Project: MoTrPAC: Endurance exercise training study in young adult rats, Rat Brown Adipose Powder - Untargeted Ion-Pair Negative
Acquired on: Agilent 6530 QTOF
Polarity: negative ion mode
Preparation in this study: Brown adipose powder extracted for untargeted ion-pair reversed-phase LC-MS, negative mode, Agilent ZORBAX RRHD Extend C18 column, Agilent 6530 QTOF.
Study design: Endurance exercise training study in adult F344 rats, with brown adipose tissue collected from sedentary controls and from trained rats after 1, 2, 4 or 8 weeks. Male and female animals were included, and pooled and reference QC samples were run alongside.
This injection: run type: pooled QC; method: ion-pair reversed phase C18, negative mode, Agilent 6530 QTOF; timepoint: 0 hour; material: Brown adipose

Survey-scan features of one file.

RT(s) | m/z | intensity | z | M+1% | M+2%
915 | 583.336 | 2.1e4 | 1 | 34 | -
915 | 524.319 | 1.8e4 | 1 | 27 | 6
915 | 580.362 | 8.3e3 | - | - | -
918 | 277.217 | 5.3e5 | 1 | 21 | 3
918 | 772.550 | 6.6e4 | 1 | 44 | 13
918 | 362.195 | 3.5e4 | 1 | 18 | -
918 | 452.278 | 3.1e4 | 1 | 26 | 5
918 | 359.220 | 2.9e4 | 1 | 21 | 4
918 | 555.441 | 1.5e4 | 1 | 43 | -
918 | 577.423 | 1.3e4 | 1 | 43 | -
919 | 557.322 | 5.6e5 | 1 | 29 | 6
919 | 554.347 | 3.4e5 | 1 | 30 | 6
919 | 1052.654 | 7.2e4 | 1 | 53 | 18
919 | 642.299 | 6.8e4 | 1 | 30 | 7
919 | 1137.631 | 3.2e4 | 1 | 57 | 20
919 | 727.276 | 2.9e4 | 1 | 31 | 10
919 | 639.324 | 1.9e4 | 1 | 28 | 7
919 | 636.349 | 1.4e4 | 1 | 31 | -
920 | 227.202 | 2.0e5 | 1 | 17 | 1
920 | 722.534 | 2.1e4 | 1 | 53 | 12
920 | 309.204 | 1.5e4 | 1 | 19 | -
921 | 146.966 | 6.1e4 | - | - | -
921 | 812.254 | 3.8e4 | 1 | 30 | 10
921 | 897.231 | 2.4e4 | - | - | -
921 | 1067.186 | 1.2e4 | 1 | 27 | 15
922 | 982.209 | 1.7e4 | 1 | 27 | 9
922 | 265.218 | 1.0e4 | 1 | 19 | -
922 | 413.292 | 8.9e3 | - | - | -
923 | 550.335 | 1.5e4 | 1 | 34 | -
924 | 321.211 | 8.7e3 | 1 | 20 | -
926 | 583.337 | 1.3e5 | 1 | 30 | 7
926 | 580.362 | 5.3e4 | 1 | 33 | 8
926 | 478.293 | 2.7e4 | 1 | 33 | -
926 | 668.314 | 2.6e4 | 1 | 28 | 8
926 | 838.269 | 1.9e4 | 1 | 36 | 9
926 | 753.291 | 1.4e4 | 1 | 28 | 9
926 | 1008.224 | 1.0e4 | 1 | 32 | 15
927 | 335.220 | 3.7e4 | 1 | 19 | -
927 | 529.424 | 1.5e4 | 1 | 35 | 8
927 | 923.247 | 1.3e4 | 1 | 37 | 11
